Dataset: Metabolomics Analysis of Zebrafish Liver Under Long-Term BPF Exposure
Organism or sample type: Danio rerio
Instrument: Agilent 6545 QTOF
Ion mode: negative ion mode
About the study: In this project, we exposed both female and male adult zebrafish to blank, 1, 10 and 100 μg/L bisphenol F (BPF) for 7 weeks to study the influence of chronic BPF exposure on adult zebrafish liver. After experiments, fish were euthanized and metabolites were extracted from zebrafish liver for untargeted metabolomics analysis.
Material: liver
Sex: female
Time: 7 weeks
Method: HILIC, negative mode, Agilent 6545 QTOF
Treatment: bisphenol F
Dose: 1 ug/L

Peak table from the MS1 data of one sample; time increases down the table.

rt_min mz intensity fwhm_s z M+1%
5.12 133.0 4.1e2 21 - -
5.12 81.0 3.6e2 40 - -
5.12 309.0 3.2e2 5 - -
5.13 312.0 3.8e2 9 - -
5.13 157.1 3.6e2 11 - -
5.13 85.0 3.5e2 6 - -
5.13 365.0 2.9e2 4 - -
5.15 293.1 3.3e2 8 - -
5.17 89.0 4.3e2 4 - -
5.17 391.0 2.8e2 7 - -
5.18 165.0 3.3e2 7 - -
5.20 272.9 4.2e2 21 - -
5.20 310.9 2.9e2 14 - -
5.22 311.2 3.5e2 13 - -
5.22 161.0 2.9e2 9 - -
5.25 87.0 4.1e2 51 - -
5.25 293.1 3.4e2 6 - -
5.27 229.1 3.7e2 19 - -
5.32 116.0 4.3e2 10 - -
5.32 185.0 3.1e2 6 - -
5.38 560.9 3.8e2 47 - -
5.38 357.1 2.6e2 4 - -
5.42 111.0 3.9e2 32 - -
5.42 287.1 3.2e2 5 - -
5.43 101.1 3.0e2 8 - -
5.45 293.2 4.3e2 16 - -
5.45 317.0 4.0e2 6 - -
5.45 315.1 3.8e2 6 - -
5.45 157.1 3.3e2 22 - -
5.45 85.0 3.2e2 19 - -
5.47 105.9 3.1e2 19 - -
5.48 157.1 3.6e2 22 - -
5.50 190.0 3.8e2 20 - -
5.55 335.1 4.2e2 4 - -
5.55 149.0 2.9e2 4 - -
5.57 278.1 4.2e2 8 - -
5.63 123.9 2.9e2 20 - -
5.65 443.1 3.5e2 9 - -
5.66 188.0 3.2e2 10 - -
5.66 97.0 3.1e2 7 - -
5.66 414.1 3.0e2 6 - -
5.70 210.0 3.6e2 8 - -
5.76 215.1 4.3e2 26 - -
5.76 85.0 4.0e2 5 - -
5.76 455.1 3.8e2 6 - -
5.76 206.0 3.5e2 11 - -
5.76 201.0 2.9e2 16 - -
5.78 237.1 3.5e2 13 - -
5.78 278.1 3.4e2 6 - -
5.78 157.1 2.9e2 18 - -
5.80 173.0 3.2e2 6 - -
5.83 101.1 3.0e2 16 - -
5.85 293.2 3.5e2 17 - -
5.85 229.0 3.5e2 9 - -
5.85 117.0 2.8e2 13 - -
5.86 169.1 3.6e2 6 - -
5.88 242.1 3.9e2 8 - -
5.88 254.0 2.9e2 9 - -
5.90 190.0 3.3e2 13 - -
5.91 366.1 4.2e2 7 - -
5.98 128.0 4.0e2 6 - -
6.00 85.0 2.9e2 7 - -
6.03 261.1 4.2e2 4 - -
6.33 196.0 4.0e2 10 - -
6.34 560.9 3.5e2 24 - -
6.36 171.0 3.7e2 4 - -
6.41 103.0 2.7e2 6 - -
6.44 165.0 3.1e2 15 - -
6.46 481.2 3.6e2 4 - -
6.51 167.0 2.3e2 6 - -
6.53 105.9 3.5e2 25 - -
6.54 293.2 2.9e2 11 - -
6.58 101.0 3.6e2 36 - -
6.58 171.0 3.0e2 11 - -
6.61 281.1 3.6e2 18 - -
6.61 237.1 2.7e2 8 - -
6.63 404.1 4.3e2 7 - -
6.63 446.1 3.5e2 8 - -
6.63 263.1 2.9e2 7 - -
6.64 377.1 4.3e2 5 - -
6.68 121.0 3.7e2 35 - -
6.71 175.0 3.5e2 6 - -
6.71 252.0 3.4e2 4 - -
6.71 101.1 2.6e2 7 - -
6.73 266.9 3.7e2 4 - -
6.76 143.1 3.5e2 67 - -
6.76 157.1 2.5e2 8 - -
6.79 648.2 3.9e2 7 - -
6.79 272.1 3.8e2 6 - -
6.81 766.1 4.3e2 5 - -
6.84 382.6 3.6e2 4 - -
6.86 162.1 3.7e2 5 - -
6.87 969.2 3.4e2 6 - -
6.89 157.1 3.3e2 10 - -
6.91 560.9 2.9e2 6 - -
6.94 204.1 4.0e2 5 - -
7.02 123.9 3.7e2 8 - -
7.09 200.1 3.3e2 5 - -
7.14 157.1 3.7e2 9 - -
7.19 115.1 4.0e2 25 - -
7.19 166.1 3.5e2 20 - -
7.22 229.0 3.7e2 6 - -
7.27 173.0 3.9e2 8 - -
7.31 505.2 3.2e2 13 - -
7.32 693.2 3.7e2 4 - -
7.34 160.0 3.1e2 4 - -
7.42 549.2 3.6e2 15 - -
7.44 930.2 2.8e2 4 - -
7.49 166.1 3.3e2 9 - -
7.55 222.0 4.1e2 6 - -
7.55 327.0 3.3e2 4 - -
7.62 390.9 3.2e2 4 - -
7.70 306.1 3.0e2 12 - -
7.74 426.0 3.2e2 5 - -
7.74 519.1 3.1e2 4 - -
7.75 143.1 3.1e2 4 - -
7.77 763.2 3.4e2 14 - -
7.79 161.0 2.9e2 11 - -
7.90 157.1 2.6e2 7 - -
7.94 87.0 3.0e2 10 - -
7.97 96.0 3.7e2 25 - -
7.97 151.0 3.0e2 5 - -
8.00 209.0 3.7e2 7 - -
8.04 263.0 4.1e2 6 - -
8.04 149.0 3.6e2 10 - -
8.04 528.0 3.5e2 9 - -
8.04 163.0 3.2e2 24 - -
8.05 121.0 3.2e2 13 - -
8.09 143.9 3.0e2 20 - -
8.25 372.0 4.1e2 6 - -
8.25 339.9 3.5e2 37 - -
8.32 115.1 4.0e2 95 - -
8.32 588.1 3.9e2 6 - -
8.35 81.0 3.2e2 16 - -
8.38 85.0 2.8e2 17 - -
8.42 189.0 2.8e2 7 - -
8.45 167.0 3.3e2 8 - -
8.47 96.0 3.4e2 27 - -
8.52 442.0 3.4e2 4 - -
8.67 320.8 3.3e2 6 - -
8.70 282.9 3.1e2 4 - -
8.75 185.0 2.8e2 6 - -
8.90 339.9 3.1e2 19 - -
8.95 97.0 3.2e2 15 - -
9.00 81.0 2.6e2 8 - -
9.06 97.0 3.2e2 6 - -
9.18 97.0 4.3e2 23 - -
9.20 81.0 3.1e2 18 - -
9.25 123.0 3.2e2 8 - -
9.33 302.1 4.0e2 5 - -
9.35 145.0 3.0e2 14 - -
9.36 166.1 3.0e2 12 - -
9.44 87.0 2.7e2 10 - -
9.61 157.1 2.9e2 6 - -
9.68 115.1 3.7e2 33 - -
9.79 191.0 3.8e2 78 - -
9.86 143.1 3.5e2 59 - -
9.86 339.9 3.4e2 63 - -
9.98 238.9 3.3e2 7 - -
10.17 293.2 3.7e2 44 - -
10.24 115.1 4.1e2 28 - -
10.26 143.1 3.5e2 8 - -
10.52 174.0 3.9e2 143 - -
10.54 81.0 3.4e2 26 - -
10.56 107.9 2.7e2 9 - -
10.66 157.1 3.2e2 15 - -
10.80 560.9 3.1e2 54 - -
10.97 97.0 3.6e2 14 - -
11.07 339.9 3.4e2 141 - -
11.09 81.0 3.2e2 14 - -
11.24 107.9 2.6e2 8 - -
11.25 115.1 4.1e2 128 - -
11.47 560.9 2.8e2 12 - -
11.50 97.0 3.8e2 27 - -
11.53 116.9 3.2e2 7 - -
11.57 81.0 3.1e2 13 - -
11.65 97.0 3.7e2 30 - -
11.90 560.9 3.0e2 23 - -
12.20 97.0 3.4e2 18 - -
12.31 81.0 3.0e2 14 - -
12.55 97.0 3.7e2 11 - -
12.74 154.9 2.5e2 11 - -
12.78 339.9 2.7e2 9 - -
12.94 97.0 3.4e2 22 - -
12.96 107.9 2.5e2 7 - -
12.99 85.0 2.3e2 12 - -
13.19 81.0 2.8e2 14 - -
13.21 115.1 3.2e2 47 - -
13.29 143.1 3.0e2 9 - -
13.59 81.0 2.6e2 8 - -
13.67 293.2 2.5e2 8 - -
13.86 96.0 2.9e2 15 - -
14.83 107.9 2.5e2 6 - -
15.23 123.9 2.8e2 7 - -
16.01 96.0 4.1e2 115 - -
16.11 325.0 3.5e2 34 - -
16.14 183.0 3.5e2 8 - -
16.21 196.0 3.5e2 52 - -
16.28 281.0 3.8e2 20 - -
16.29 103.0 3.1e2 14 - -
16.44 95.0 2.4e2 10 - -
16.46 246.0 2.7e2 25 - -
16.63 103.0 3.1e2 36 - -
16.68 246.0 2.8e2 10 - -
16.76 281.0 4.1e2 23 - -
16.96 246.0 2.9e2 20 - -
16.99 85.0 3.0e2 22 - -
17.03 325.0 2.7e2 25 - -
17.11 95.0 3.0e2 9 - -
17.11 415.0 2.8e2 7 - -
17.21 183.0 2.5e2 9 - -
17.23 196.0 3.5e2 17 - -
17.24 281.0 2.9e2 31 - -
17.55 265.0 3.1e2 11 - -
17.58 103.0 3.9e2 60 - -
17.61 246.0 3.3e2 17 - -
17.66 85.0 2.9e2 21 - -
17.68 491.0 3.3e2 120 - -
17.70 281.0 3.5e2 28 - -
17.76 183.0 3.0e2 12 - -
17.90 325.0 2.5e2 8 - -
17.95 246.0 3.5e2 6 - -
17.95 196.0 3.4e2 26 - -
18.23 196.0 3.1e2 15 - -
18.31 85.0 3.6e2 11 - -
18.31 95.0 2.7e2 12 - -
18.43 325.0 2.6e2 11 - -
18.63 281.0 3.5e2 61 - -
18.71 103.0 3.7e2 86 - -
18.73 85.0 3.5e2 17 - -
18.76 325.0 2.8e2 10 - -
18.96 196.0 2.3e2 9 - -
19.11 95.0 2.6e2 19 - -
19.15 246.0 2.6e2 19 - -
19.16 85.0 3.2e2 31 - -
19.31 325.0 3.1e2 15 - -
19.40 95.0 3.2e2 18 - -
19.45 196.0 2.9e2 16 - -
19.55 491.0 3.1e2 10 - -
20.03 85.0 3.4e2 42 - -
20.03 491.0 2.9e2 20 - -
20.15 957.0 2.5e2 10 - -
20.20 325.0 3.1e2 21 - -
20.52 85.0 3.2e2 12 - -
20.57 265.0 2.6e2 9 - -
20.60 491.0 2.6e2 11 - -
20.63 325.0 2.4e2 7 - -
20.73 85.0 3.5e2 4 - -
20.82 491.0 2.8e2 7 - -
20.93 103.0 3.1e2 39 - -
21.02 246.0 2.8e2 12 - -
21.08 495.0 2.7e2 5 - -
21.13 129.0 2.4e2 8 - -
21.32 325.0 3.3e2 10 - -
21.40 95.0 3.0e2 10 - -
21.58 196.0 3.7e2 33 - -
21.75 196.0 3.6e2 4 - -
21.75 491.0 3.3e2 29 - -
21.97 281.0 3.7e2 162 - -
22.02 246.0 3.0e2 7 - -
22.02 95.0 3.0e2 25 - -
22.03 85.0 4.2e2 86 - -
22.08 495.0 2.3e2 8 - -
22.18 491.0 3.1e2 7 - -
22.23 196.0 3.4e2 38 - -
22.35 95.0 3.5e2 6 - -
22.35 85.0 3.3e2 18 - -
22.48 491.0 2.8e2 18 - -
22.85 95.0 3.0e2 15 - -
23.00 281.0 3.5e2 55 - -
23.10 196.0 2.8e2 7 - -
23.15 491.0 3.0e2 9 - -
23.25 85.0 3.3e2 49 - -
23.27 129.0 3.1e2 13 - -
23.35 495.0 2.9e2 7 - -
23.48 325.0 2.9e2 24 - -
23.50 95.0 3.2e2 41 - -
23.79 85.0 2.8e2 10 - -
23.89 325.0 2.4e2 11 - -
